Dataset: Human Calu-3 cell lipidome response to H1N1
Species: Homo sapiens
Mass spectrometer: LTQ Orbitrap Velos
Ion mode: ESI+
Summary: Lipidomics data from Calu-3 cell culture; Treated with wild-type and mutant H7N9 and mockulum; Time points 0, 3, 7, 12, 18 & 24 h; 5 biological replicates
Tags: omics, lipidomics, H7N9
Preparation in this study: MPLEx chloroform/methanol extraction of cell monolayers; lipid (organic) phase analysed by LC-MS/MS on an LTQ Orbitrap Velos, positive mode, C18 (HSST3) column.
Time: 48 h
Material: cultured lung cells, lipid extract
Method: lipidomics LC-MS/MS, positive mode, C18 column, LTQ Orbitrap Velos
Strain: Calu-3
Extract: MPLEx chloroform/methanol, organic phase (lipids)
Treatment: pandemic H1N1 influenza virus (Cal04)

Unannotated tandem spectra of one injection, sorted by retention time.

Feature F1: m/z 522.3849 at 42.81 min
505.244 11
504.373 100
368.384 33
350.362 4

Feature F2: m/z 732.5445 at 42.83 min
715.525 13
714.512 17
697.455 6
676.571 4
673.313 4
591.649 6
547.426 6
184.017 100

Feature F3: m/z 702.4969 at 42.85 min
685.359 14
684.388 12
524.287 20
503.445 15
484.160 54
364.274 23
339.331 7
306.122 9
219.173 6
184.002 100

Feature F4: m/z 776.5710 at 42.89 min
759.526 10
758.590 38
733.746 10
719.640 6
716.426 13
614.528 8
591.670 23
512.522 6
468.420 5
183.982 100

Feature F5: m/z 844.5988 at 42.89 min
520.500 7
504.507 6
408.253 6
340.288 6
339.285 8
282.275 13
264.265 100
252.265 13
184.071 13
120.964 7

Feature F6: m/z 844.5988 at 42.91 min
826.658 45
659.672 32
520.592 68
506.277 100
505.184 87
502.520 63
460.287 29
459.323 40
408.329 6
407.387 8

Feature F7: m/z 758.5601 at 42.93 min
758.555 9
740.691 78
699.642 10
698.754 7
617.527 13
573.675 11
504.135 6
503.051 26
280.993 13
184.044 100

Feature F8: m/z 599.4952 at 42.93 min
599.494 100
263.233 38
135.115 36
133.099 25
123.115 51
121.099 41
109.100 54
107.084 37
95.084 99
93.069 35

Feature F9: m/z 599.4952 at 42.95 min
591.004 46
582.647 62
581.405 67
540.602 21
539.400 36
525.590 34
339.293 25
337.330 23
319.337 100
263.143 46

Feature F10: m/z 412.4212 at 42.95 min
395.064 7
328.078 17
301.137 100
297.276 11
189.013 40
171.002 15
156.136 6
128.069 11
111.042 10
100.075 6

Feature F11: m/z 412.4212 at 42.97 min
395.282 92
394.254 100
370.125 25
356.276 31
354.086 29
352.432 40
326.938 18
301.074 36
297.354 20
285.180 23

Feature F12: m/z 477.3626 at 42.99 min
460.300 75
459.437 100
458.704 10
439.943 15
419.443 23
404.767 15
391.933 21
386.137 13
323.166 14
193.033 10

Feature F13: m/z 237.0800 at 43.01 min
237.080 7
195.033 100
134.977 10
116.967 79

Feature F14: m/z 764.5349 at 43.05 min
747.376 16
746.549 46
732.707 8
706.518 7
705.354 20
677.517 7
666.428 12
623.557 100
579.546 39
184.041 15

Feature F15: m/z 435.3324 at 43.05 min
322.912 3
212.944 9
210.947 28
208.950 10
98.983 100

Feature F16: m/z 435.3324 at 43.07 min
417.229 11
324.887 30
324.040 4
322.873 100
320.902 25
291.197 4
290.044 4
276.134 5
210.938 11
127.141 5

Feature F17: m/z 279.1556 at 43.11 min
261.182 38
233.119 7
219.027 6
217.056 3
205.010 100
177.230 4
167.025 9
149.053 19

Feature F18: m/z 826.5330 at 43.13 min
808.663 100
783.505 22
768.607 33
767.562 77
766.779 22
739.562 64
725.478 38
619.928 20
606.479 34
184.077 35

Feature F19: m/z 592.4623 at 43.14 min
592.461 43
184.071 17
124.998 3
104.106 100

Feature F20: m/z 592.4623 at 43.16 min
584.056 71
575.334 86
574.490 100
556.143 28
534.361 24
533.425 35
532.403 31
531.409 93
515.496 20
184.029 23

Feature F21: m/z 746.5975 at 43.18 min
729.429 10
728.363 13
710.962 3
687.467 5
605.569 25
547.385 6
383.262 6
364.214 11
183.974 100

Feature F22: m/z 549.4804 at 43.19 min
378.395 33
238.222 25
237.217 34
135.115 38
123.115 38
121.099 42
111.115 26
109.100 70
97.100 48
95.084 100

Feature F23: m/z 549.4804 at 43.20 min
533.388 31
532.429 100
507.428 8
495.152 5
494.341 11
491.215 13
490.226 6
239.302 6
238.239 5
237.205 11

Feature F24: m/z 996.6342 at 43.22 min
978.668 100
970.445 11
938.344 7
936.668 8
911.206 9
909.629 12
856.686 17
834.646 12
816.680 15
510.464 10

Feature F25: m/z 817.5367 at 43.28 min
796.829 7
599.371 26
381.209 15
219.171 19
198.972 13
195.000 11
185.073 12
184.070 100
180.172 7
136.110 12

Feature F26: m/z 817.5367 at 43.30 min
799.553 63
785.716 23
761.500 22
757.595 16
645.505 16
632.584 22
599.504 100
487.362 16
464.318 18
461.253 32

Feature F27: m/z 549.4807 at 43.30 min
549.480 100
377.392 50
237.218 21
137.131 19
135.115 34
123.115 29
121.100 33
109.100 42
97.100 30
95.084 67

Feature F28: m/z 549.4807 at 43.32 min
540.673 8
532.482 18
531.414 100
493.273 28
377.413 5
293.261 8
265.225 9
239.179 18
237.164 27
211.258 6

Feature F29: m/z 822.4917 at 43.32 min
822.492 100
766.430 7
604.328 15
601.339 6
586.317 37
386.163 19
368.153 29
325.148 8
219.171 16
164.004 7

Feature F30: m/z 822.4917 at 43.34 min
766.458 30
765.497 4
604.365 49
588.323 4
586.356 100
386.120 17
382.187 10
368.118 25
325.175 6
270.189 4

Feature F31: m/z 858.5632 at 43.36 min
841.719 51
840.663 30
800.793 17
799.755 76
772.930 23
771.593 84
673.725 53
598.550 21
509.542 17
183.999 100

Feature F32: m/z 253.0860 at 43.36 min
239.917 9
229.921 26
195.033 24
168.982 38
150.953 11
132.961 25
116.966 68
109.100 13
108.925 100
95.084 15

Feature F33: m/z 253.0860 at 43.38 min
235.106 76
217.120 18
211.050 61
207.167 10
197.089 7
195.003 100
192.986 28
174.987 11
169.048 6
59.045 29

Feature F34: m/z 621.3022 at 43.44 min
565.260 100
509.213 36
453.187 3
433.138 15
335.150 18
279.152 5
271.177 16
241.226 8
215.076 4

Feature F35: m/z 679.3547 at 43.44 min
610.417 6
446.368 7
309.276 12
291.227 9
204.930 6
186.075 9
185.074 9
184.070 100
170.887 6
133.084 16

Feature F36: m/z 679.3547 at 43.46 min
662.504 100
661.481 51
633.682 10
621.281 9
620.558 9
618.982 12
595.214 11
479.441 11
309.359 12
184.072 21

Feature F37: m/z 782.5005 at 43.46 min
599.490 8
577.509 3
346.171 31
303.166 22
260.161 47
219.171 100
184.070 29
146.980 9

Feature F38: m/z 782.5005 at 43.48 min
764.542 4
723.511 40
599.551 7
564.362 100
346.156 38
303.102 6
260.054 36
219.086 6

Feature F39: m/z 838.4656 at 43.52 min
820.296 15
782.492 35
779.572 35
778.652 28
751.663 14
653.586 13
620.445 78
617.589 16
602.345 100
398.157 15

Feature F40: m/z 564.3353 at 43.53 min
346.171 25
260.161 33
219.171 100

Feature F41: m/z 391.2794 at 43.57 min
373.172 5
279.073 100
261.050 26
166.949 20
148.948 82
113.094 26
71.061 7

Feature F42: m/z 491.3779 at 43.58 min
482.922 22
473.332 100
464.276 23
455.402 11
447.101 18
432.084 14
431.098 21
429.327 11
406.105 12
293.914 14

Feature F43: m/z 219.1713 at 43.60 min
203.118 18
202.048 51
201.204 100
191.143 12
177.177 17
175.129 19
163.117 22
159.027 28
140.998 22
110.053 20

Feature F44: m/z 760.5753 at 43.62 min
743.596 4
742.564 39
619.510 20
575.550 8
505.107 5
504.225 5
183.982 100

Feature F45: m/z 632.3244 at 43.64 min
622.826 36
615.567 56
613.997 75
588.161 52
576.177 100
562.144 96
561.144 39
557.836 32
362.361 38
163.112 86

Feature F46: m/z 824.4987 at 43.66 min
768.461 63
606.344 40
605.349 38
588.357 100
587.314 71
586.346 29
387.112 14
386.135 13
369.157 22
368.171 20

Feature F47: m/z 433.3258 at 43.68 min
210.947 16
208.950 11
149.021 52
98.983 100

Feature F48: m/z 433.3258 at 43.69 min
322.914 58
320.897 69
318.931 11
307.182 17
293.203 17
289.138 100
275.097 94
141.133 50
127.079 46
85.118 18

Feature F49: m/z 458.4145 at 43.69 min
458.414 97
440.404 6
325.306 57
174.146 100
156.136 17

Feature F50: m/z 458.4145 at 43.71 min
458.416 91
441.301 9
440.432 22
326.247 3
325.296 100
174.083 45
156.036 5

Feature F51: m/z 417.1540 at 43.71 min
417.153 100
361.091 9
305.029 4
279.110 4
228.999 16
223.048 3
215.140 3
165.029 3
147.115 11
147.018 3

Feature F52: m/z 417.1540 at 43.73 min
417.155 71
399.259 11
361.088 100
335.081 48
305.013 21
279.068 46
271.229 6
228.981 14
223.058 11
215.122 14

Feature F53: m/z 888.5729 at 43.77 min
878.863 8
870.759 13
832.605 10
830.214 11
825.174 14
802.554 8
801.629 100
787.612 9
785.448 11
768.744 14

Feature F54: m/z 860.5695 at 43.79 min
851.713 22
842.550 55
824.711 24
800.642 32
773.685 100
740.484 40
675.699 80
600.632 30
503.338 26
437.287 24

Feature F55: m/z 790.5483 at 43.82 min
773.511 25
772.657 39
746.829 14
731.412 29
622.340 13
607.587 11
605.667 100
604.967 13
591.271 14
184.028 33

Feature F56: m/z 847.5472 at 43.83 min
654.287 6
552.334 13
422.900 6
417.149 7
334.170 6
219.171 100
205.155 18
184.071 27
105.956 5
97.064 8

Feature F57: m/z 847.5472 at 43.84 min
811.669 6
798.435 8
770.620 100
769.939 11
662.800 26
564.406 6
552.397 58
509.187 7
456.252 10
219.112 21

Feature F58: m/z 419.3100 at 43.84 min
391.333 3
231.003 4
149.021 100
117.068 7

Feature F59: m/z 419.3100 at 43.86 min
402.246 4
401.463 7
363.099 5
293.127 29
289.187 4
275.086 100
265.263 3
148.929 24
127.096 43

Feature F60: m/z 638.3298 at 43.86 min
582.238 100
581.233 12
526.175 32
525.171 12
470.115 5
394.085 7
393.082 10
337.020 7
185.074 5
184.071 25

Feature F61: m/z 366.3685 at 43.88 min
366.368 90
284.291 100

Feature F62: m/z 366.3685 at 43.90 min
349.229 49
348.288 57
340.091 42
331.307 9
324.108 6
308.911 87
284.254 100
279.137 6
204.101 11
201.120 5

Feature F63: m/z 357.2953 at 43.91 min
326.848 21
317.858 4
316.854 100
298.848 4
287.004 11
267.963 42
252.757 3
227.922 14
171.867 3
115.037 64

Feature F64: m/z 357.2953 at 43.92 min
340.260 12
339.272 20
325.288 3
299.115 3
256.928 3
245.223 100
227.138 16
132.969 17
115.059 36
113.145 7

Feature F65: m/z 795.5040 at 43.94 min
459.242 69
457.226 75
441.231 3
361.266 14
359.250 25
339.284 100
337.269 93
195.000 10
184.071 20
120.964 64

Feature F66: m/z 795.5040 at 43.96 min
777.516 12
736.599 4
459.910 4
459.236 82
457.233 100
359.217 6
339.399 5
337.326 4

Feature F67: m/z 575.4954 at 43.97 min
575.496 100
237.218 32
149.130 31
135.115 60
123.115 32
121.099 66
109.100 53
107.084 24
97.100 43
95.084 87

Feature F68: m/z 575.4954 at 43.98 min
559.426 26
558.334 34
557.417 42
517.333 18
501.487 30
321.335 66
265.272 100
247.210 20
237.143 59
135.094 21

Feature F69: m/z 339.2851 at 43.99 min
339.285 100
265.249 5
247.239 5
149.131 7
135.115 12
121.100 11
111.115 8
109.100 12
97.100 13
95.084 15

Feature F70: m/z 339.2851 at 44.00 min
322.297 55
321.270 100
304.317 25
303.344 26
267.279 14
265.200 80
247.180 32
149.159 9
135.130 9
95.109 10

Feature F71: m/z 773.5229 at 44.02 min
759.896 16
755.414 31
714.329 24
685.301 10
675.769 16
506.593 10
362.291 11
339.270 22
185.023 28
184.022 100

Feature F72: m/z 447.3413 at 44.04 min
431.167 21
430.319 32
429.420 68
412.009 16
387.228 21
377.329 17
307.266 63
289.117 100
211.158 70
141.072 96

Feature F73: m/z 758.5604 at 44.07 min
741.794 6
740.588 36
699.399 15
617.568 19
573.585 14
504.225 6
503.160 15
429.082 10
280.961 18
184.000 100

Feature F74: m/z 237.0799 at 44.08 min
237.080 7
195.033 100
134.977 10
116.967 78

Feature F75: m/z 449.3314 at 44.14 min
440.152 8
432.043 32
431.262 100
422.336 8
417.101 11
405.337 12
393.076 64
390.260 8
389.050 19
336.952 10

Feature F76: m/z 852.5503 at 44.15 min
812.166 7
793.592 13
792.489 7
765.437 11
667.462 10
634.336 30
416.174 20
207.995 7
184.071 100
146.979 10

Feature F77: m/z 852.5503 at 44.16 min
834.526 27
793.666 100
792.670 46
767.542 16
765.562 39
667.569 28
645.599 15
634.390 61
602.366 14
568.302 12

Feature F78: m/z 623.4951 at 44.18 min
605.574 6
567.327 100
566.387 5
563.351 3
511.286 14
510.415 6
367.259 5
339.408 6
337.234 15
313.361 14

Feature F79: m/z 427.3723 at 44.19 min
409.374 4
269.206 6
191.177 4
149.130 5
147.063 9
129.053 69
111.043 100
109.100 5
101.058 50
95.084 4

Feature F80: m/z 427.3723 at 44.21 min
409.374 18
287.180 25
269.173 100
128.979 12

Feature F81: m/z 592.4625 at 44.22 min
592.461 45
184.071 18
124.998 3
104.106 100

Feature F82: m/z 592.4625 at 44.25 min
583.897 46
575.319 100
574.250 84
565.240 9
547.816 12
534.486 9
533.259 29
531.378 13
522.236 12
184.055 15

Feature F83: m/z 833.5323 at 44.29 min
759.414 13
746.465 20
495.181 6
284.017 8
283.015 28
252.193 15
185.074 11
184.071 100
170.116 8
152.105 17

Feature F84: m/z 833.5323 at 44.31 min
815.622 38
774.698 54
773.790 25
746.610 100
648.591 28
577.461 25
573.584 24
564.688 30
551.695 28
283.139 40

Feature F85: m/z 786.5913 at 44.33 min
768.697 40
768.096 11
730.314 7
727.482 12
726.500 6
645.745 12
569.140 9
568.420 54
522.347 8
184.056 100

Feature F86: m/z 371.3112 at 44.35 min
355.050 25
354.180 4
353.181 16
329.025 31
295.028 4
259.131 100
241.047 33
194.944 9
147.008 19
128.962 19

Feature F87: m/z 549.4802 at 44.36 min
549.480 100
239.233 11
219.208 12
137.131 13
135.115 23
123.115 17
121.100 28
109.100 29
97.100 17
95.084 38

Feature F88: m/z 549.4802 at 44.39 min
540.607 30
532.371 33
531.488 100
489.258 16
395.436 14
313.321 64
265.274 25
239.293 26
237.203 47
209.219 14

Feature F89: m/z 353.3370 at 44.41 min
336.241 10
335.344 23
321.360 3
317.393 9
293.193 8
285.277 100
283.312 7
279.279 3
165.179 3

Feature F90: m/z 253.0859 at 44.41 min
229.920 43
195.033 35
192.999 20
168.982 100
150.954 16
132.961 21
126.935 16
116.966 55
108.925 58
95.084 12

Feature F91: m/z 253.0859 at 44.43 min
236.069 5
235.140 85
210.983 67
207.231 7
196.984 7
195.004 100
192.992 36
169.127 6
151.060 7
59.041 37

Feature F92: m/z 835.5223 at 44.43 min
776.579 8
748.482 100
747.481 9
652.589 21
464.220 6
345.407 4
291.884 4
252.192 6
207.995 9
184.070 40

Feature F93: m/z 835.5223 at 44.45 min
818.748 11
817.434 22
799.428 13
776.758 30
775.488 13
748.630 100
747.637 13
652.750 13
650.603 16
499.300 12

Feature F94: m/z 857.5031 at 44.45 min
575.495 11
283.015 100
265.005 7
203.049 5
184.070 29
135.115 4
121.099 4
95.084 4

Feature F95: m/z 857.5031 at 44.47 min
695.611 3
615.567 5
603.403 4
597.541 40
575.524 33
282.955 100

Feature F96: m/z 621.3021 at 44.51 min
621.301 100
509.177 24
453.116 11
433.148 27
335.172 13
279.110 14
271.201 20
227.197 5
223.048 10
215.140 10

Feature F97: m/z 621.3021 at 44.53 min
604.427 3
565.265 100
509.158 33
453.176 5
433.148 13
335.135 20
279.128 6
271.157 12
241.203 9
215.101 3

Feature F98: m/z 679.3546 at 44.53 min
516.671 5
514.863 6
489.332 5
325.269 11
310.278 17
309.275 82
307.258 28
291.226 10
184.071 100
133.084 15

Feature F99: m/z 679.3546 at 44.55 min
670.567 16
662.510 100
661.486 33
621.528 19
617.488 13
589.458 10
325.122 13
310.260 20
309.297 73
307.250 14

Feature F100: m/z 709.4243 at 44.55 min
600.673 6
526.453 9
309.275 13
302.732 6
262.248 6
186.075 10
185.074 21
184.070 100
146.980 11
133.085 10
